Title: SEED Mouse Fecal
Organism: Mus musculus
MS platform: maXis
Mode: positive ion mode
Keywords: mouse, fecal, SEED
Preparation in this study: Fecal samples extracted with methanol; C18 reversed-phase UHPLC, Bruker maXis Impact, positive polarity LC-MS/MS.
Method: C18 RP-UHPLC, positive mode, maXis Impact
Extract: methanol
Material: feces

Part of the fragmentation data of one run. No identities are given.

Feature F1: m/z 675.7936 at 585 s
strong (>30%): 117.090 123.041 133.084 157.120 175.131 389.248 447.287 490.312 505.332 519.326

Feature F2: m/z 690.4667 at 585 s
strong (>30%): 117.090 123.040 133.084 175.132 255.118 329.155 363.195 389.246 447.292 454.276

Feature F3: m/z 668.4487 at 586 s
strong (>30%): 668.445
weak (<5%): 117.090 123.041 175.131 181.082 237.110 389.247 447.289 505.332 621.415

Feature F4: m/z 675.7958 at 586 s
strong (>30%): 117.090 123.041 175.133 195.098 377.216 389.251 403.247 432.267 447.292 461.289

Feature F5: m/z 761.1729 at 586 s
strong (>30%): 761.171
weak (<5%): 99.081 117.090 123.041 133.085 157.122 175.132 197.078 759.488 759.591

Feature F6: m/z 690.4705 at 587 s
strong (>30%): 117.090 123.041 137.056 197.077 329.155 389.249 396.237 447.292 668.446 668.788

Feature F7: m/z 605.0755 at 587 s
strong (>30%): 605.072
weak (<5%): 123.042 137.056 179.067 181.080 197.078 209.076 255.118 329.157 603.491

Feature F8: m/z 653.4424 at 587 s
strong (>30%): 653.438
weak (<5%): 108.085 117.091 123.042 157.121 175.132 181.082 237.110 389.254 447.295

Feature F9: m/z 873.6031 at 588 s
strong (>30%): 873.602
weak (<5%): 117.090 175.133 186.123 447.293 505.334 563.376 621.417 679.462 737.504

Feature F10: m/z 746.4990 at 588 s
strong (>30%): 746.497
weak (<5%): 117.090 123.041 133.087 137.058 175.133 181.082 197.077 255.119 329.153

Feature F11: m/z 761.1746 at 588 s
strong (>30%): 761.173
weak (<5%): 89.060 115.075 117.091 123.042 133.086 157.122 175.133 177.111 255.122

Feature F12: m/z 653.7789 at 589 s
strong (>30%): 653.774
weak (<5%): 108.086 117.092 123.042 157.122 175.133 389.255 447.296 505.337 563.379

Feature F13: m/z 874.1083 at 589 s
strong (>30%): 874.107
weak (<5%): 117.091 175.133 447.297 505.339 563.381 621.421 679.462 737.508 872.596

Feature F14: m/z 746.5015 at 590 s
strong (>30%): 746.500
weak (<5%): 89.059 99.081 117.091 123.041 133.086 137.056 175.133 197.077 255.120

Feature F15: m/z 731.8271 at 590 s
strong (>30%): 731.824
weak (<5%): 117.091 123.041 133.087 137.059 157.123 175.134 181.083 329.160 505.336

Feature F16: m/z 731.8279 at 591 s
strong (>30%): 731.826
weak (<5%): 99.082 115.077 117.092 123.042 133.086 175.134 181.085 195.100 447.294

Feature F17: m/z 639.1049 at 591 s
strong (>30%): 639.101
weak (<5%): 115.076 117.091 123.042 197.079 389.253 447.295 505.338 621.423 635.669

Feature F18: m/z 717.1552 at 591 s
strong (>30%): 717.151
weak (<5%): 99.081 115.075 117.091 123.043 133.087 175.134 197.079 715.466 715.565

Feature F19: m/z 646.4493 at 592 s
strong (>30%): 117.091 123.042 181.086 329.159 405.248 417.264 446.286 447.295 475.311 643.531

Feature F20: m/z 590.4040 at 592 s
strong (>30%): 590.402
medium (5-30%): 123.041 181.084 197.079 329.161 587.501 587.548
weak (<5%): 193.086 255.122 588.508

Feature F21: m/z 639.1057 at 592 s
strong (>30%): 639.103
weak (<5%): 117.092 123.042 197.079 341.160 389.254 447.294 505.337 563.380 635.673

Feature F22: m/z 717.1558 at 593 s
strong (>30%): 717.153
weak (<5%): 117.092 123.042 133.088 157.124 175.134 197.080 447.298 505.339 715.472

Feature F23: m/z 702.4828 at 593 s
strong (>30%): 702.478
weak (<5%): 99.081 115.077 117.093 123.043 175.134 181.084 197.080 209.079 329.160

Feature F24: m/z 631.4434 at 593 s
strong (>30%): 123.043 329.160 389.252 395.254 409.273 419.267 424.277 447.298 453.293 629.539

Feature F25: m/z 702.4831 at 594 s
strong (>30%): 702.479
weak (<5%): 117.092 123.042 137.059 175.135 233.178 329.160 389.256 447.299 505.339

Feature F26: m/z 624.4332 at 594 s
strong (>30%): 622.037
medium (5-30%): 477.995 540.013 624.429
weak (<5%): 393.974 455.993 476.002 558.023

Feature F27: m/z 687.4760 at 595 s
strong (>30%): 687.469
weak (<5%): 117.094 123.043 157.124 175.134 181.085 195.101 329.160 685.446 685.580

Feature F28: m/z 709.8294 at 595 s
strong (>30%): 115.076 117.092 123.043 175.134 389.256 425.267 438.292 447.299 454.289 505.339

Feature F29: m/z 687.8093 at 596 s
strong (>30%): 687.806
weak (<5%): 117.093 123.043 137.059 175.135 181.085 209.082 329.161 447.298 685.581

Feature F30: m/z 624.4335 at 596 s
strong (>30%): 622.039 624.431
medium (5-30%): 540.016
weak (<5%): 393.977 476.002 477.998 558.028

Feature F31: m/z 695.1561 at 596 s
strong (>30%): 117.093 123.043 133.087 175.136 403.254 432.279 447.301 461.296 490.319 693.461

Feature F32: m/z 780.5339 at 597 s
strong (>30%): 780.532
weak (<5%): 87.046 99.083 117.093 123.044 133.088 175.134 195.102 197.082 403.201

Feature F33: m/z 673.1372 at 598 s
strong (>30%): 673.132
medium (5-30%): 671.448
weak (<5%): 117.093 123.044 175.135 329.163 447.299 505.344 621.426 671.573

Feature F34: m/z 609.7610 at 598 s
strong (>30%): 609.758
weak (<5%): 108.088 117.092 123.043 137.061 197.082 389.258 409.274 447.301 505.346

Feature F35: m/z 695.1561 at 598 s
strong (>30%): 117.093 175.136 389.259 403.256 409.276 432.279 447.299 461.301 505.345 693.461

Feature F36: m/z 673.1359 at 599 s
strong (>30%): 673.133
medium (5-30%): 671.452
weak (<5%): 99.083 117.094 123.044 175.136 389.259 447.299 505.344 621.431

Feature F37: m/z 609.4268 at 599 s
strong (>30%): 609.424
weak (<5%): 123.045 175.136 197.083 237.114 389.258 409.276 447.302 505.343 563.390

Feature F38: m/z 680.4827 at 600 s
strong (>30%): 117.094 389.258 409.274 410.267 438.295 439.286 447.301 468.309 505.346 549.326

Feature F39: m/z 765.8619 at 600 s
strong (>30%): 765.860
weak (<5%): 117.093 123.043 133.089 157.125 175.137 181.086 621.424 737.517 763.505

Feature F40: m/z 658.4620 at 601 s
strong (>30%): 658.459
weak (<5%): 117.094 123.044 137.060 175.135 255.128 329.167 389.257 505.345 563.387

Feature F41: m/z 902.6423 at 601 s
strong (>30%): 902.643
weak (<5%): 117.093 447.303 505.348 563.387 621.432 679.477 737.521 843.911 844.244

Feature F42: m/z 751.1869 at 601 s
strong (>30%): 751.186
weak (<5%): 99.083 117.093 133.088 175.136 177.116 233.181 447.298 505.348 563.381

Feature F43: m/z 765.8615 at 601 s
strong (>30%): 765.862
weak (<5%): 99.083 117.094 123.045 133.088 157.126 197.084 389.257 621.433 737.519

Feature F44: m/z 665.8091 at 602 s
strong (>30%): 117.093 123.044 197.083 389.259 409.275 417.272 446.296 447.302 475.315 505.346

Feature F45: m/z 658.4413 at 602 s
strong (>30%): 658.438
weak (<5%): 117.090 123.040 175.133 197.077 389.247 447.289 505.331 563.370 656.669

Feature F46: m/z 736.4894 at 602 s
strong (>30%): 736.486
weak (<5%): 87.043 108.084 117.090 123.041 133.084 157.121 175.131 233.172 679.451

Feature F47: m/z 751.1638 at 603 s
strong (>30%): 751.162
weak (<5%): 99.079 117.090 133.085 175.131 447.283 505.322 563.368 621.404 679.448

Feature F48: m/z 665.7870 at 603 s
strong (>30%): 117.090 123.040 175.131 389.247 409.263 417.261 438.282 446.280 447.288 475.301

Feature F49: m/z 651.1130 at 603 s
strong (>30%): 117.089 419.258 649.417
medium (5-30%): 175.130 380.241 409.261 424.270 447.287 453.287 505.331

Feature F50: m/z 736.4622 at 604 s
strong (>30%): 736.461
weak (<5%): 115.070 117.086 123.036 133.080 175.124 197.069 447.271 505.313 679.433

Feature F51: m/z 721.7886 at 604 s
strong (>30%): 721.786
medium (5-30%): 719.435
weak (<5%): 117.086 123.035 157.114 175.123 718.935 719.187 719.685 719.940

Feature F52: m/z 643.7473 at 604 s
strong (>30%): 643.741
weak (<5%): 108.081 117.084 123.037 157.115 175.124 329.142 389.234 447.272 505.310

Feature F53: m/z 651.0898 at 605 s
strong (>30%): 123.035 389.232 424.252 447.272 649.393
medium (5-30%): 117.085 181.075 366.214 419.242 482.292

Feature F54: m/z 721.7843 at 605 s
strong (>30%): 721.782
weak (<5%): 115.069 117.085 175.124 447.271 505.312 718.929 719.181 719.434 719.682

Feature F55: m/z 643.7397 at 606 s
strong (>30%): 643.736
weak (<5%): 117.085 123.035 137.050 175.124 329.142 389.232 433.254 447.271 505.308

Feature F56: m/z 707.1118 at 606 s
strong (>30%): 707.108
weak (<5%): 99.076 117.086 123.035 175.124 197.069 233.163 389.233 447.270 505.308

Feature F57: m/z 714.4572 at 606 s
strong (>30%): 117.084 123.036 175.124 389.231 432.251 447.271 461.268 490.291 519.303 658.413

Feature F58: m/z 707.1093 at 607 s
strong (>30%): 707.107
weak (<5%): 115.069 117.085 123.035 157.113 175.124 389.232 447.270 505.309 563.349

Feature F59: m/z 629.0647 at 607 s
strong (>30%): 629.061
medium (5-30%): 627.378
weak (<5%): 117.084 123.035 197.067 389.233 447.268 563.349 621.388 627.499

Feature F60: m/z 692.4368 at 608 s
strong (>30%): 692.433
weak (<5%): 115.069 117.085 123.034 157.114 175.124 181.075 233.163 329.139 447.271
